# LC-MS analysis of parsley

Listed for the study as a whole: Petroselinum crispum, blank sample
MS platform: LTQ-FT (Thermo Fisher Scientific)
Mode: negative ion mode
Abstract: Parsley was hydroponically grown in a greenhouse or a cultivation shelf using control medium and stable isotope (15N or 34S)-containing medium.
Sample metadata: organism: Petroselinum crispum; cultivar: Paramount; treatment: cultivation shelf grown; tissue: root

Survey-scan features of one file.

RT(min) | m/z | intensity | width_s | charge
43.82 | 614.1317 | 1.3e4 | 11 | -
43.86 | 533.1667 | 4.9e4 | 18 | 1
43.86 | 605.2359 | 3.4e4 | 13 | 1
43.86 | 375.1661 | 1.8e4 | 16 | -
43.86 | 614.1579 | 1.5e4 | 59 | -
43.89 | 203.0822 | 6.9e4 | 24 | 1
43.89 | 827.2170 | 6.3e4 | 20 | 1
43.89 | 991.3367 | 2.4e4 | 18 | 1
43.89 | 321.0729 | 2.1e4 | 31 | -
43.89 | 805.2197 | 1.4e4 | 40 | 1
43.89 | 573.1243 | 1.3e4 | 24 | -
43.89 | 231.0777 | 1.3e4 | 22 | -
43.89 | 589.0980 | 1.3e4 | 26 | -
43.89 | 605.0623 | 1.3e4 | 26 | 1
43.93 | 1061.3906 | 4.9e4 | 16 | 1
43.93 | 741.2150 | 1.5e4 | 14 | -
43.93 | 881.1354 | 1.5e4 | 24 | 1
43.93 | 465.1405 | 1.3e4 | 16 | -
43.93 | 847.2941 | 1.2e4 | 29 | 1
43.97 | 831.3195 | 5.9e4 | 18 | 1
43.97 | 645.1673 | 3.2e4 | 18 | 1
43.97 | 987.3268 | 2.7e4 | 14 | 1
43.97 | 855.2110 | 1.8e4 | 16 | 1
44.01 | 843.2102 | 3.9e4 | 20 | 1
44.01 | 1081.3325 | 2.4e4 | 29 | -
44.01 | 777.2360 | 1.7e4 | 13 | 1
44.01 | 727.2930 | 1.6e4 | 16 | 1
44.01 | 579.1355 | 1.5e4 | 18 | -
44.05 | 547.1672 | 1.6e4 | 14 | -
44.08 | 819.2465 | 1.7e4 | 14 | -
44.08 | 697.1883 | 1.4e4 | 16 | -
44.08 | 497.2240 | 1.2e4 | 16 | -
44.12 | 543.1722 | 4.1e4 | 15 | 1
44.12 | 569.2452 | 2.3e4 | 13 | 1
44.12 | 951.2523 | 2.2e4 | 18 | 1
44.12 | 695.1458 | 1.9e4 | 20 | 1
44.12 | 823.2202 | 1.5e4 | 15 | 1
44.16 | 693.2505 | 2.0e4 | 27 | -
44.16 | 763.2091 | 1.6e4 | 33 | 1
44.16 | 547.1459 | 1.5e4 | 20 | 1
44.20 | 1001.2687 | 2.6e4 | 13 | 1
44.20 | 761.2664 | 2.4e4 | 54 | 1
44.20 | 593.1511 | 1.7e4 | 16 | 1
44.20 | 757.3035 | 1.6e4 | 18 | 1
44.20 | 885.2929 | 1.5e4 | 22 | 1
44.23 | 771.1985 | 5.7e4 | 14 | 1
44.23 | 609.2189 | 4.9e4 | 18 | 1
44.23 | 551.2711 | 2.6e4 | 14 | 1
44.27 | 481.2291 | 4.8e4 | 16 | 1
44.27 | 591.0119 | 2.6e4 | 32 | 1
44.27 | 549.2191 | 1.7e4 | 20 | 1
44.27 | 613.2500 | 1.4e4 | 16 | -
44.31 | 565.1926 | 3.1e4 | 18 | 1
44.31 | 435.1872 | 3.0e4 | 16 | 1
44.31 | 551.1771 | 1.9e4 | 14 | 1
44.35 | 603.1567 | 5.7e4 | 18 | 1
44.35 | 687.2287 | 4.1e4 | 21 | 1
44.35 | 559.1669 | 3.1e4 | 25 | 1
44.35 | 475.1820 | 2.5e4 | 16 | 1
44.35 | 723.1407 | 2.3e4 | 23 | 1
44.35 | 546.1288 | 1.7e4 | 16 | -
44.38 | 509.2240 | 4.9e4 | 18 | 1
44.38 | 415.0881 | 1.5e4 | 25 | 1
44.42 | 683.1826 | 1.5e4 | 16 | 1
44.46 | 687.2137 | 4.8e4 | 16 | 1
44.46 | 549.2554 | 3.9e4 | 21 | 1
44.50 | 599.1981 | 4.5e4 | 16 | 1
44.50 | 661.1803 | 3.7e4 | 16 | 1
44.50 | 903.2932 | 1.3e4 | 14 | 1
44.50 | 549.2918 | 1.3e4 | 11 | -
44.54 | 727.1982 | 5.7e4 | 18 | 1
44.54 | 593.2814 | 2.7e4 | 38 | 1
44.54 | 785.1927 | 1.5e4 | 11 | 1
44.57 | 661.2708 | 5.4e4 | 20 | 1
44.57 | 514.1202 | 3.1e4 | 18 | 1
44.57 | 580.1672 | 2.8e4 | 18 | 1
44.57 | 417.1766 | 2.7e4 | 27 | 1
44.57 | 585.1824 | 2.1e4 | 18 | 1
44.57 | 867.2933 | 1.5e4 | 13 | 1
44.61 | 487.1821 | 5.4e4 | 15 | 1
44.61 | 705.2242 | 2.4e4 | 16 | 1
44.61 | 961.2256 | 1.9e4 | 13 | 1
44.61 | 613.2137 | 1.4e4 | 11 | 1
44.65 | 621.1821 | 3.4e4 | 20 | 1
44.65 | 441.1976 | 2.4e4 | 15 | -
44.65 | 563.1077 | 1.6e4 | 27 | -
44.68 | 509.1302 | 2.6e4 | 17 | 1
44.68 | 641.2087 | 1.7e4 | 15 | 1
44.68 | 821.2871 | 1.7e4 | 22 | 1
44.68 | 685.1982 | 1.2e4 | 11 | -
44.72 | 1059.3367 | 1.4e4 | 15 | 1
44.75 | 565.1564 | 5.4e4 | 18 | 1
44.75 | 593.2088 | 3.8e4 | 20 | 1
44.75 | 611.1616 | 3.6e4 | 18 | 1
44.75 | 589.0868 | 2.9e4 | 27 | 1
44.75 | 1013.3309 | 1.7e4 | 15 | 1
44.75 | 575.0748 | 1.3e4 | 36 | -
44.79 | 431.0984 | 3.2e4 | 13 | 1
44.79 | 833.2879 | 1.9e4 | 16 | 1
44.79 | 1039.3315 | 1.3e4 | 13 | 1
